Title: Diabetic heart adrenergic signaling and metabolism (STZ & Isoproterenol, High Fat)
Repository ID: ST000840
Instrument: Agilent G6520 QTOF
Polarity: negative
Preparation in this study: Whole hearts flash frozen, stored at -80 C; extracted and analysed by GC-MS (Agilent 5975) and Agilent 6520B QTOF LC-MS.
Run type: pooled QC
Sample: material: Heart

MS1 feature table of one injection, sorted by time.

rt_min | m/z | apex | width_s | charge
9.15 | 376.952 | 1.5e3 | 13 | -
9.15 | 469.083 | 8.9e2 | 14 | -
9.16 | 1005.953 | 3.8e3 | 9 | 1
9.16 | 461.019 | 3.5e3 | 16 | -
9.16 | 1152.945 | 2.0e3 | 7 | 1
9.16 | 880.014 | 1.9e3 | 10 | 1
9.16 | 1104.562 | 1.8e3 | 20 | -
9.16 | 608.011 | 1.4e3 | 7 | -
9.16 | 241.966 | 9.7e2 | 13 | -
9.16 | 615.054 | 8.8e2 | 17 | -
9.16 | 1063.915 | 8.6e2 | 5 | -
9.16 | 1021.931 | 8.5e2 | 7 | -
9.18 | 624.930 | 2.6e3 | 10 | -
9.18 | 769.925 | 2.5e3 | 9 | -
9.18 | 916.918 | 1.5e3 | 10 | -
9.18 | 909.481 | 1.3e3 | 33 | -
9.18 | 179.012 | 1.1e3 | 12 | -
9.18 | 1027.004 | 1.1e3 | 10 | -
9.18 | 562.498 | 9.2e2 | 43 | -
9.19 | 328.948 | 4.7e3 | 17 | -
9.19 | 733.022 | 4.4e3 | 11 | 1
9.19 | 622.933 | 3.8e3 | 12 | -
9.19 | 598.474 | 3.0e3 | 42 | -
9.19 | 937.973 | 2.0e3 | 13 | 1
9.19 | 533.897 | 1.8e3 | 9 | -
9.19 | 682.888 | 1.1e3 | 8 | -
9.19 | 762.045 | 9.2e2 | 11 | -
9.21 | 477.938 | 3.0e3 | 14 | -
9.21 | 754.073 | 2.9e3 | 12 | -
9.21 | 330.949 | 2.6e3 | 13 | -
9.21 | 468.065 | 2.1e3 | 13 | -
9.21 | 771.925 | 1.6e3 | 8 | -
9.21 | 308.019 | 1.5e3 | 16 | -
9.21 | 572.461 | 1.4e3 | 35 | -
9.21 | 922.122 | 1.3e3 | 10 | -
9.21 | 901.065 | 1.3e3 | 12 | -
9.21 | 1015.524 | 1.0e3 | 27 | -
9.21 | 755.067 | 9.0e2 | 8 | -
9.23 | 643.987 | 4.2e3 | 12 | 1
9.23 | 461.089 | 3.2e3 | 19 | 1
9.23 | 790.977 | 2.3e3 | 12 | -
9.23 | 386.905 | 1.4e3 | 19 | -
9.23 | 518.975 | 1.2e3 | 13 | -
9.23 | 703.940 | 1.2e3 | 15 | -
9.23 | 476.063 | 1.1e3 | 11 | -
9.23 | 680.892 | 1.0e3 | 7 | -
9.23 | 276.050 | 9.8e2 | 14 | -
9.23 | 756.070 | 8.9e2 | 15 | -
9.24 | 321.071 | 3.6e3 | 20 | -
9.24 | 498.995 | 3.2e3 | 8 | 1
9.24 | 629.065 | 1.7e3 | 12 | -
9.24 | 535.895 | 1.4e3 | 12 | -
9.24 | 406.140 | 1.2e3 | 12 | -
9.24 | 501.008 | 1.0e3 | 7 | -
9.24 | 961.023 | 8.6e2 | 4 | -
9.24 | 329.998 | 8.6e2 | 7 | -
9.26 | 665.039 | 3.9e3 | 15 | 1
9.26 | 354.017 | 1.9e3 | 31 | -
9.26 | 812.035 | 1.9e3 | 14 | 1
9.26 | 556.949 | 1.7e3 | 21 | -
9.26 | 629.136 | 1.6e3 | 10 | -
9.26 | 599.479 | 1.3e3 | 46 | -
9.26 | 869.990 | 1.2e3 | 13 | -
9.26 | 885.510 | 9.9e2 | 47 | -
9.26 | 759.492 | 9.7e2 | 42 | -
9.26 | 848.934 | 8.9e2 | 11 | -
9.28 | 554.951 | 2.6e3 | 17 | -
9.28 | 629.109 | 1.8e3 | 15 | -
9.28 | 701.943 | 1.7e3 | 12 | -
9.28 | 489.117 | 1.6e3 | 16 | -
9.28 | 498.003 | 1.3e3 | 10 | -
9.28 | 144.058 | 1.1e3 | 12 | -
9.28 | 316.025 | 1.1e3 | 14 | -
9.28 | 443.111 | 1.0e3 | 22 | -
9.28 | 871.987 | 9.7e2 | 14 | -
9.28 | 1001.130 | 9.4e2 | 17 | -
9.29 | 857.491 | 4.6e3 | 45 | 1
9.29 | 520.045 | 3.4e3 | 19 | -
9.29 | 775.130 | 2.8e3 | 15 | -
9.29 | 833.085 | 2.0e3 | 16 | 1
9.29 | 722.997 | 1.6e3 | 16 | -
9.29 | 724.997 | 1.5e3 | 21 | -
9.29 | 286.088 | 1.4e3 | 25 | -
9.29 | 364.105 | 1.3e3 | 20 | -
9.29 | 991.919 | 9.2e2 | 187 | -
9.29 | 943.176 | 9.0e2 | 10 | -
9.29 | 285.086 | 8.9e2 | 12 | -
9.31 | 407.959 | 3.2e3 | 24 | -
9.31 | 469.081 | 1.4e3 | 15 | -
9.31 | 510.170 | 1.4e3 | 15 | -
9.31 | 891.041 | 1.3e3 | 13 | -
9.31 | 351.050 | 1.0e3 | 11 | -
9.31 | 672.098 | 1.0e3 | 16 | -
9.33 | 351.999 | 4.2e3 | 22 | 1
9.33 | 540.030 | 2.5e3 | 23 | -
9.33 | 650.122 | 2.3e3 | 18 | -
9.33 | 578.001 | 2.2e3 | 19 | -
9.33 | 409.956 | 2.2e3 | 21 | -
9.33 | 744.051 | 2.1e3 | 17 | -
9.33 | 708.078 | 1.5e3 | 13 | -
9.33 | 462.085 | 1.4e3 | 18 | -
9.33 | 336.007 | 1.1e3 | 16 | -
9.33 | 406.144 | 1.0e3 | 8 | -
9.33 | 544.040 | 8.9e2 | 6 | -
9.33 | 872.528 | 8.9e2 | 41 | -
9.33 | 1022.185 | 8.5e2 | 11 | -
9.34 | 329.073 | 2.1e3 | 19 | -
9.34 | 688.091 | 2.0e3 | 17 | -
9.34 | 540.101 | 1.9e3 | 18 | -
9.34 | 796.181 | 1.9e3 | 15 | -
9.34 | 600.474 | 1.4e3 | 44 | 1
9.34 | 563.083 | 1.3e3 | 7 | -
9.34 | 387.028 | 8.5e2 | 15 | -
9.36 | 686.095 | 4.1e3 | 16 | -
9.36 | 576.005 | 3.7e3 | 17 | -
9.36 | 649.197 | 3.4e3 | 17 | -
9.36 | 482.140 | 3.3e3 | 17 | -
9.36 | 395.071 | 2.2e3 | 8 | -
9.36 | 504.055 | 2.2e3 | 25 | -
9.36 | 547.084 | 1.9e3 | 19 | -
9.36 | 854.141 | 1.6e3 | 16 | -
9.36 | 930.528 | 1.6e3 | 24 | -
9.36 | 519.064 | 1.5e3 | 12 | -
9.36 | 260.965 | 1.4e3 | 9 | -
9.36 | 400.081 | 1.4e3 | 15 | -
9.36 | 465.917 | 9.7e2 | 22 | -
9.36 | 950.998 | 8.9e2 | 17 | -
9.36 | 285.001 | 8.6e2 | 19 | -
9.38 | 821.507 | 2.7e3 | 47 | 1
9.38 | 707.149 | 2.7e3 | 13 | -
9.38 | 671.173 | 1.9e3 | 16 | -
9.38 | 232.036 | 1.9e3 | 20 | -
9.38 | 504.121 | 1.5e3 | 11 | -
9.38 | 746.047 | 1.5e3 | 18 | -
9.38 | 915.521 | 1.3e3 | 28 | -
9.38 | 893.042 | 1.2e3 | 20 | -
9.38 | 429.105 | 1.2e3 | 31 | -
9.38 | 379.026 | 1.1e3 | 17 | -
9.38 | 149.025 | 1.0e3 | 22 | -
9.38 | 875.198 | 1.0e3 | 10 | -
9.38 | 102.055 | 9.4e2 | 17 | -
9.38 | 856.133 | 9.0e2 | 14 | -
9.38 | 804.007 | 8.7e2 | 18 | -
9.38 | 282.238 | 8.5e2 | 13 | -
9.39 | 599.056 | 1.8e3 | 18 | -
9.39 | 708.090 | 1.6e3 | 7 | -
9.39 | 183.007 | 1.5e3 | 23 | -
9.39 | 765.105 | 1.4e3 | 15 | -
9.39 | 885.514 | 1.2e3 | 10 | -
9.39 | 635.959 | 1.1e3 | 21 | -
9.39 | 912.097 | 8.9e2 | 16 | -
9.41 | 429.012 | 4.0e3 | 16 | -
9.41 | 525.108 | 3.2e3 | 16 | -
9.41 | 541.102 | 3.1e3 | 15 | -
9.41 | 597.060 | 2.7e3 | 15 | -
9.41 | 263.016 | 1.5e3 | 6 | -
9.41 | 650.190 | 1.4e3 | 8 | -
9.41 | 486.969 | 1.4e3 | 17 | -
9.41 | 767.100 | 1.2e3 | 15 | -
9.41 | 172.052 | 1.1e3 | 14 | -
9.41 | 709.136 | 1.1e3 | 12 | -
9.41 | 67.026 | 1.1e3 | 26 | -
9.41 | 542.026 | 1.1e3 | 19 | -
9.41 | 693.152 | 1.1e3 | 15 | -
9.41 | 266.981 | 1.0e3 | 5 | -
9.41 | 227.188 | 9.1e2 | 51 | -
9.43 | 395.063 | 2.1e3 | 6 | -
9.43 | 150.009 | 1.8e3 | 23 | -
9.43 | 262.965 | 1.6e3 | 11 | -
9.43 | 729.128 | 1.5e3 | 17 | -
9.43 | 488.965 | 1.4e3 | 22 | -
9.43 | 832.542 | 9.1e2 | 55 | -
9.43 | 256.079 | 8.6e2 | 23 | -
9.44 | 561.082 | 3.3e3 | 18 | -
9.44 | 431.008 | 2.9e3 | 19 | -
9.44 | 583.064 | 1.7e3 | 18 | -
9.44 | 619.039 | 1.3e3 | 15 | -
9.44 | 467.913 | 1.2e3 | 27 | -
9.44 | 621.038 | 1.1e3 | 13 | -
9.44 | 657.011 | 1.0e3 | 17 | -
9.46 | 570.259 | 1.9e3 | 16 | 1
9.46 | 655.016 | 1.1e3 | 15 | -
9.46 | 591.229 | 9.8e2 | 8 | -
9.46 | 766.033 | 8.5e2 | 8 | -
9.48 | 371.984 | 2.6e3 | 33 | -
9.48 | 450.994 | 2.0e3 | 18 | -
9.48 | 260.967 | 1.6e3 | 25 | -
9.48 | 452.993 | 1.3e3 | 19 | -
9.48 | 765.499 | 1.3e3 | 63 | -
9.48 | 309.055 | 1.2e3 | 28 | -
9.48 | 758.274 | 9.6e2 | 13 | -
9.49 | 415.018 | 3.6e3 | 18 | -
9.49 | 397.053 | 3.4e3 | 21 | -
9.49 | 590.228 | 3.2e3 | 17 | 1
9.49 | 463.024 | 2.4e3 | 19 | -
9.49 | 417.019 | 1.5e3 | 14 | -
9.49 | 562.010 | 1.2e3 | 24 | -
9.49 | 459.983 | 1.0e3 | 9 | -
9.49 | 169.039 | 8.9e2 | 12 | -
9.49 | 503.010 | 8.8e2 | 10 | -
9.49 | 828.962 | 8.6e2 | 23 | -
9.51 | 569.249 | 4.1e3 | 16 | -
9.51 | 965.968 | 1.6e3 | 67 | -
9.51 | 520.987 | 1.5e3 | 4 | -
9.51 | 204.052 | 1.5e3 | 12 | -
9.51 | 472.976 | 1.4e3 | 14 | -
9.51 | 284.946 | 1.1e3 | 18 | -
9.51 | 544.046 | 8.5e2 | 11 | -
9.53 | 264.983 | 4.2e3 | 22 | -
9.53 | 455.009 | 2.1e3 | 17 | -
9.53 | 512.964 | 9.3e2 | 10 | -
9.53 | 560.969 | 8.8e2 | 13 | -
9.54 | 378.957 | 2.8e3 | 20 | -
9.54 | 332.949 | 1.5e3 | 27 | -
9.54 | 274.000 | 1.1e3 | 13 | -
9.54 | 503.017 | 1.0e3 | 7 | -
9.56 | 226.988 | 3.0e3 | 26 | -
9.56 | 411.972 | 1.4e3 | 35 | -
9.56 | 327.218 | 1.1e3 | 59 | -
9.56 | 288.968 | 8.5e2 | 21 | -
9.58 | 312.987 | 4.0e3 | 22 | -
9.58 | 282.948 | 1.5e3 | 24 | -
9.58 | 418.949 | 1.5e3 | 20 | -
9.58 | 520.980 | 1.5e3 | 9 | -
9.58 | 429.939 | 1.4e3 | 16 | -
9.58 | 474.973 | 1.0e3 | 12 | -
9.58 | 578.940 | 1.0e3 | 9 | -
9.58 | 431.936 | 9.6e2 | 19 | -
9.59 | 330.953 | 4.9e3 | 20 | -
9.59 | 388.908 | 2.3e3 | 19 | -
9.59 | 370.945 | 2.2e3 | 20 | -
9.59 | 306.984 | 1.2e3 | 32 | -
9.59 | 285.088 | 9.7e2 | 20 | -
9.61 | 138.048 | 1.6e3 | 20 | -
9.61 | 266.980 | 1.3e3 | 16 | -
9.61 | 428.899 | 1.1e3 | 23 | -
9.61 | 342.900 | 9.1e2 | 10 | -
9.61 | 174.912 | 8.7e2 | 8 | -
9.61 | 324.937 | 8.6e2 | 12 | -
9.63 | 476.908 | 1.2e3 | 22 | -
9.63 | 599.209 | 1.0e3 | 40 | -
9.64 | 436.914 | 2.1e3 | 18 | -
9.64 | 544.248 | 1.2e3 | 18 | -
9.64 | 517.936 | 1.1e3 | 15 | -
9.64 | 390.908 | 1.1e3 | 23 | -
9.64 | 542.876 | 1.0e3 | 20 | -
9.64 | 484.918 | 9.1e2 | 22 | -
9.64 | 530.937 | 8.8e2 | 16 | -
9.66 | 405.138 | 2.8e3 | 56 | -
9.66 | 335.922 | 1.8e3 | 24 | -
9.66 | 322.939 | 1.3e3 | 17 | -
9.66 | 830.476 | 1.0e3 | 31 | -
9.66 | 469.926 | 1.0e3 | 28 | -
9.66 | 142.012 | 9.9e2 | 48 | -
9.68 | 180.997 | 2.2e3 | 42 | -
9.68 | 198.953 | 1.7e3 | 33 | -
9.68 | 328.956 | 1.3e3 | 15 | -
9.68 | 229.958 | 1.1e3 | 15 | -
9.68 | 494.871 | 1.1e3 | 19 | -
9.68 | 145.980 | 8.8e2 | 17 | -
9.69 | 524.278 | 3.3e3 | 19 | -
9.69 | 864.545 | 1.6e3 | 73 | 1
9.69 | 375.914 | 1.4e3 | 16 | -
9.69 | 272.073 | 1.3e3 | 21 | -
9.69 | 165.998 | 1.3e3 | 6 | -
9.69 | 546.263 | 1.3e3 | 18 | -
9.69 | 159.093 | 1.1e3 | 24 | -
9.71 | 400.853 | 1.7e3 | 18 | -
9.71 | 769.465 | 1.3e3 | 34 | -
9.71 | 204.902 | 1.1e3 | 26 | -
9.73 | 352.847 | 2.6e3 | 21 | -
9.73 | 269.953 | 1.8e3 | 26 | -
9.73 | 334.882 | 1.8e3 | 18 | -
9.73 | 289.917 | 1.5e3 | 13 | -
9.73 | 182.916 | 1.4e3 | 13 | -
9.73 | 829.477 | 1.4e3 | 48 | -
9.73 | 222.921 | 1.3e3 | 30 | -
9.73 | 441.884 | 1.1e3 | 13 | -
9.74 | 294.891 | 4.0e3 | 19 | -
9.74 | 287.917 | 3.2e3 | 24 | -
9.74 | 248.884 | 2.0e3 | 23 | -
9.74 | 392.842 | 1.4e3 | 22 | -
9.74 | 465.108 | 1.0e3 | 18 | -
9.74 | 525.283 | 1.0e3 | 19 | -
9.74 | 458.810 | 1.0e3 | 19 | -
9.76 | 327.909 | 2.3e3 | 24 | -
9.76 | 393.880 | 1.9e3 | 19 | -
9.76 | 329.909 | 1.2e3 | 12 | -
9.76 | 412.801 | 9.8e2 | 11 | -
9.76 | 433.874 | 8.9e2 | 15 | -
9.78 | 180.918 | 3.5e3 | 29 | -
9.78 | 162.951 | 2.1e3 | 26 | -
9.78 | 406.142 | 1.1e3 | 30 | -
9.78 | 395.884 | 1.1e3 | 12 | -
9.78 | 974.573 | 9.8e2 | 59 | -
9.78 | 354.845 | 9.6e2 | 19 | -
9.78 | 271.970 | 9.6e2 | 18 | -
9.78 | 451.836 | 8.8e2 | 12 | -
9.79 | 116.961 | 3.6e3 | 52 | -
9.79 | 164.970 | 1.7e3 | 37 | -
9.79 | 270.931 | 1.3e3 | 24 | -
9.79 | 344.836 | 1.3e3 | 20 | -
9.79 | 156.947 | 1.3e3 | 34 | -
9.79 | 410.806 | 1.2e3 | 21 | -
9.79 | 830.487 | 8.9e2 | 28 | -
9.81 | 286.878 | 3.1e3 | 22 | -
9.81 | 176.974 | 2.6e3 | 49 | -
9.81 | 204.959 | 2.2e3 | 28 | -
9.81 | 231.970 | 1.6e3 | 19 | -
9.81 | 846.470 | 1.5e3 | 33 | 1
9.81 | 82.022 | 1.1e3 | 11 | -
9.81 | 429.109 | 1.1e3 | 20 | -
9.81 | 403.834 | 8.5e2 | 22 | -
9.82 | 345.876 | 1.8e3 | 27 | -
9.82 | 251.018 | 1.4e3 | 13 | -
9.82 | 844.516 | 1.3e3 | 41 | 1
9.82 | 138.934 | 9.8e2 | 27 | -
9.82 | 177.030 | 8.8e2 | 16 | -
9.84 | 288.875 | 1.2e3 | 15 | -
9.84 | 329.915 | 1.2e3 | 7 | -
9.84 | 346.834 | 1.1e3 | 18 | -
9.84 | 772.499 | 1.0e3 | 58 | -
9.84 | 248.960 | 9.7e2 | 41 | -
9.84 | 453.842 | 9.6e2 | 10 | -
9.86 | 238.874 | 2.8e3 | 28 | -
9.86 | 246.968 | 2.5e3 | 31 | -
9.86 | 208.010 | 1.5e3 | 11 | -
9.86 | 166.001 | 1.4e3 | 14 | -
9.86 | 186.027 | 1.0e3 | 19 | -
9.86 | 784.461 | 1.0e3 | 39 | -
9.86 | 387.871 | 1.0e3 | 14 | -
9.86 | 285.085 | 9.5e2 | 25 | -
9.86 | 599.212 | 9.4e2 | 20 | -
9.86 | 810.476 | 8.8e2 | 29 | -
9.86 | 339.951 | 8.5e2 | 9 | -
9.87 | 240.870 | 1.7e3 | 29 | -
9.87 | 133.043 | 9.5e2 | 23 | -
9.89 | 161.985 | 2.7e3 | 21 | -
9.89 | 304.844 | 2.3e3 | 27 | -
9.89 | 193.010 | 1.0e3 | 8 | -
9.89 | 296.831 | 9.2e2 | 29 | -
9.89 | 362.801 | 9.0e2 | 25 | -
9.91 | 207.058 | 3.1e3 | 24 | -
9.91 | 347.876 | 1.5e3 | 22 | -
9.91 | 385.866 | 1.2e3 | 21 | -
9.92 | 306.840 | 1.5e3 | 27 | -
9.92 | 210.975 | 1.3e3 | 14 | -
9.92 | 258.982 | 1.1e3 | 13 | -
9.94 | 153.019 | 3.8e3 | 21 | -
9.94 | 198.882 | 3.3e3 | 33 | -
9.94 | 235.023 | 1.1e3 | 10 | -
9.94 | 364.798 | 9.7e2 | 23 | -
9.94 | 806.460 | 9.2e2 | 19 | -
9.96 | 200.879 | 2.5e3 | 29 | -
9.96 | 74.020 | 1.1e3 | 22 | -
9.97 | 301.046 | 1.1e3 | 24 | -
9.99 | 256.839 | 3.2e3 | 26 | -
9.99 | 214.019 | 1.6e3 | 11 | -
10.01 | 233.992 | 1.3e3 | 24 | -
10.01 | 822.479 | 1.2e3 | 23 | -
10.01 | 269.964 | 1.1e3 | 16 | -
10.02 | 385.874 | 8.7e2 | 8 | -
10.04 | 258.836 | 3.3e3 | 25 | -
10.04 | 635.186 | 1.3e3 | 86 | -
10.04 | 118.963 | 1.1e3 | 25 | -
10.04 | 152.929 | 1.0e3 | 30 | -
10.04 | 260.832 | 1.0e3 | 14 | -
10.04 | 890.510 | 9.6e2 | 19 | -
10.06 | 885.509 | 1.4e3 | 16 | -
10.06 | 314.798 | 1.2e3 | 16 | -
10.07 | 114.014 | 2.7e3 | 27 | -
10.07 | 821.488 | 1.9e3 | 26 | -
10.07 | 190.993 | 1.3e3 | 22 | -
10.07 | 847.474 | 1.2e3 | 19 | 1
10.07 | 896.558 | 1.1e3 | 17 | -
10.09 | 113.029 | 3.5e3 | 25 | -
10.09 | 110.066 | 1.6e3 | 34 | -
10.11 | 188.995 | 3.8e3 | 18 | -
10.11 | 820.544 | 1.4e3 | 61 | -
10.11 | 316.793 | 1.3e3 | 23 | -
10.11 | 806.483 | 9.6e2 | 7 | -
10.12 | 252.820 | 9.3e2 | 32 | -
10.14 | 181.998 | 2.3e3 | 16 | -
10.14 | 137.027 | 1.3e3 | 32 | -
10.16 | 250.823 | 1.7e3 | 34 | -
10.16 | 248.826 | 1.5e3 | 33 | -
10.17 | 884.508 | 3.3e3 | 87 | -
10.17 | 859.503 | 3.0e3 | 33 | -
10.17 | 214.028 | 2.4e3 | 13 | -
10.17 | 154.933 | 1.1e3 | 8 | -
10.17 | 769.490 | 9.6e2 | 15 | -
10.19 | 96.916 | 9.8e2 | 35 | -
10.19 | 359.820 | 8.6e2 | 12 | -
10.21 | 152.875 | 3.9e3 | 28 | -
10.21 | 774.507 | 1.5e3 | 31 | 1
10.21 | 355.828 | 1.4e3 | 27 | -
10.21 | 132.912 | 1.1e3 | 32 | -
10.21 | 295.072 | 8.9e2 | 5 | -
10.22 | 796.515 | 1.1e3 | 16 | -
10.24 | 235.028 | 3.3e3 | 16 | -
